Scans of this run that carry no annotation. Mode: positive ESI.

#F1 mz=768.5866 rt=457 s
  Peak m/z     height
=====================
  184.0738       1000
  707.4988        117
  766.5752        101
  124.9994         99
  146.9804         77
  768.5926         70

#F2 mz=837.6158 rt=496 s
  Peak m/z     height
=====================
  184.0728       1000
  782.5671        369
  655.5654        262
  146.9812        219
  723.4899        142
  656.5675        107
  783.5701         94
  651.5201         84
  599.5016         83
  185.0782         50
   86.0964         47

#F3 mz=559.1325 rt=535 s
  Peak m/z     height
=====================
  559.1304       1000
  559.5215         62
  559.4232         47

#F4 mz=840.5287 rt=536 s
  Peak m/z     height
=====================
  184.0731       1000
  782.5651        906
  655.5643        557
  783.5743        379
  146.9799        302
  656.5724        247
  599.5011        238
  723.5021        237
  724.4990        202
  577.5182        183
  840.5303        155
  784.5801        113
  657.5906         87
  185.0785         81

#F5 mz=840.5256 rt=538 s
  Peak m/z     height
=====================
  782.5656       1000
  184.0726        938
  655.5650        481
  783.5681        413
  146.9820        398
  723.5004        243
  656.5672        239
  724.4963        192
  599.4968        149
  840.5151        143
  784.5760        119
  600.5107        118
  657.5742        114
  124.9987         96

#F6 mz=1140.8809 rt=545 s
  Peak m/z     height
=====================
  782.5656       1000
  783.5683        346
  723.4991        209
  184.0720        137
  784.5728         95
  599.5056         90
  724.5005         66
  600.5094         59
  756.5478         59
  146.9832         59
  757.5588         53
  516.1816         45
  760.5883         45
  753.5922         43

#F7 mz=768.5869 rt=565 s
  Peak m/z     height
=====================
  184.0735       1000
  146.9811        127
  766.5723        102
  707.4987         82
  185.0788         69
  708.4984         59
  627.5397         56
  768.5816         54
  124.9951         36
  599.4883         30
   86.0955         28
  723.5032         25
  724.4890         23
  577.5107         23

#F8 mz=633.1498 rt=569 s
  Peak m/z     height
=====================
  633.1498       1000

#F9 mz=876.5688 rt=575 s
  Peak m/z     height
=====================
  808.5821       1000
  809.5856        430
  749.5090        281
  146.9822        178
  625.5116        132
  750.5094        123
  810.5999        116
  626.5195         67
  603.5309         54
  816.5932         43

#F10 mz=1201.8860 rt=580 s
  Peak m/z     height
=====================
  808.5847       1000
  809.5898        502
  749.5062        207
  625.5140        145
  810.5899        132
  184.0751        131
  782.5790        112
  146.9807        111
  750.5038        100
  783.5569         82
  756.5486         70
  787.6052         52
  626.5261         47

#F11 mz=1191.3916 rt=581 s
  Peak m/z     height
=====================
  808.5818       1000
  184.0729        833
  809.5846        568
  786.5963        345
  783.5663        239
  782.5638        238
  749.5129        226
  810.5896        185
  146.9800        160
  625.5145        140
  750.5105         99
  787.6016         77
  751.5016         70
  185.0764         67

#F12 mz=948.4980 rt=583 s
  Peak m/z     height
=====================
  808.5815       1000
  809.5861        595
  749.5054        316
  625.5175        206
  146.9819        164
  750.5164        158
  810.5907        145
  782.5645        130
  603.5449         85
  626.5181         81
  811.5912         74
  184.0755         63
  751.5192         58
  783.5730         48

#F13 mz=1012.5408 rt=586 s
  Peak m/z     height
=====================
  808.5828       1000
  809.5894        381
  749.5049        131
  750.5225        125
  810.6083        101
  625.5302         82
  146.9837         70
  877.5771         67
  626.5442         55
  811.5841         53

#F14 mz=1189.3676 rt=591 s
  Peak m/z     height
=====================
  808.5821       1000
  184.0740        724
  809.5880        417
  786.6082        285
  749.5091        228
  782.5683        214
  625.5195        148
  787.6067        131
  810.5889        125
  146.9819        117
  783.5797        111
  788.5959         79
  603.5357         75
  626.5163         66

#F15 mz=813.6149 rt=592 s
  Peak m/z     height
=====================
  184.0728       1000
  810.5940        313
  146.9814        285
  751.5195        175
  627.5268        149
  207.9976        120
  626.5237        119
  811.6014        110
  809.5905        108
  750.5139         97
  757.5172         88
  605.5458         87
  604.5374         72
  185.0750         53

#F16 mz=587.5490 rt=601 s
  Peak m/z     height
=====================
  587.5504       1000
  184.8882         24

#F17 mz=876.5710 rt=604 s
  Peak m/z     height
=====================
  808.5839       1000
  809.5882        505
  749.5061        389
  146.9818        354
  625.5157        244
  750.5112        208
  810.5923        137
  626.5198        128
  603.5364        125
  604.5378         77
  751.5168         52
  811.5833         32
  305.9852         30

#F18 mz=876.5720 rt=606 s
  Peak m/z     height
=====================
  808.5820       1000
  809.5860        646
  749.5068        403
  146.9817        273
  625.5166        198
  750.5100        157
  810.5952        136
  626.5151        109
  603.5396         65
  305.9849         51
  751.5130         49
   86.0976         40
  816.5971         39
  627.5276         36

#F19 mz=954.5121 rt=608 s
  Peak m/z     height
=====================
  184.0738       1000
  786.5960        444
  808.5884        236
  787.6059        197
  146.9808        107
  749.5136         94
  809.5912         80
  783.5696         74
  908.5143         72
  909.5212         70
  305.9793         62
   86.0975         60
  782.5796         55
  723.4827         55

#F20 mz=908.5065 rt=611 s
  Peak m/z     height
=====================
  305.9804       1000
  908.5103        469
  306.9800        245
  303.9854         90
  808.5838         75
  146.9810         65
  809.5790         53
  782.5635         47

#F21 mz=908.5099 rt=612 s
  Peak m/z     height
=====================
  305.9801       1000
  908.5036        314
  306.9818         99
  808.5800         79
  603.5366         71
  774.5381         53
  782.5612         50
  146.9807         49
  906.5069         47
  307.9836         45
  303.9883         45

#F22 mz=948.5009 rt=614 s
  Peak m/z     height
=====================
  808.5847       1000
  809.5867        545
  749.5099        310
  810.5923        246
  625.5176        234
  146.9798        228
  750.5248        202
  782.5663        135
  603.5295        127
  184.0739        119
  626.5200        109
  783.5614         94
  811.5953         63
  226.9486         56

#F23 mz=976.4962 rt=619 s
  Peak m/z     height
=====================
  808.5826       1000
  809.5895        527
  749.5064        344
  146.9806        238
  810.5886        139
  625.5097        128
  782.5715         79
  603.5359         79
  751.5154         70
  626.5174         67
  750.5054         67
  783.5546         66
  625.5635         47

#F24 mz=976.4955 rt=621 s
  Peak m/z     height
=====================
  808.5840       1000
  809.5855        453
  749.5077        211
  146.9785        143
  750.5115        139
  625.5174        120
  810.5848        106
  626.5278         65
  811.5874         61
  751.5247         53
  603.5404         52
  604.5477         51
  782.5849         45

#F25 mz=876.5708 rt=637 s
  Peak m/z     height
=====================
  808.5856       1000
  809.5852        671
  146.9804        308
  625.5176        308
  749.5109        297
  810.5955        229
  750.5143        213
  603.5384        176
  626.5168        138
  751.5085         54
  604.5260         53
  218.9196         51
  627.5162         49

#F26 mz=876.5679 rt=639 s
  Peak m/z     height
=====================
  808.5801       1000
  809.5850        536
  146.9810        287
  749.5115        268
  625.5131        237
  750.5137        208
  626.5197        118
  810.5822        103
  603.5311         80
  751.5071         57
  873.6053         46
  604.5425         42

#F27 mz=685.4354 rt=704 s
  Peak m/z     height
=====================
  685.4348       1000

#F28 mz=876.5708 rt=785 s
  Peak m/z     height
=====================
  808.5848       1000
  809.5864        476
  749.5060        351
  625.5184        255
  146.9814        225
  810.5871        178
  750.5148        175
  603.5361         92
  626.5162         89
  751.5125         87
  604.5431         59
  200.9500         38
  811.5930         37
  336.9229         25

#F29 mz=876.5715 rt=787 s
  Peak m/z     height
=====================
  808.5839       1000
  809.5876        481
  749.5096        308
  625.5153        262
  146.9816        214
  750.5157        160
  810.5922        155
  626.5209        133
  603.5353         86
  751.5088         56
  604.5361         48
  811.5956         28
   86.0981         24
  627.5247         22

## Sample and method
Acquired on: maXis
This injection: method: C18 RP-UHPLC, positive ESI, maXis Impact; run type: blank
Project: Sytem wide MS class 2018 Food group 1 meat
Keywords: meat, food, GFOP
Accession: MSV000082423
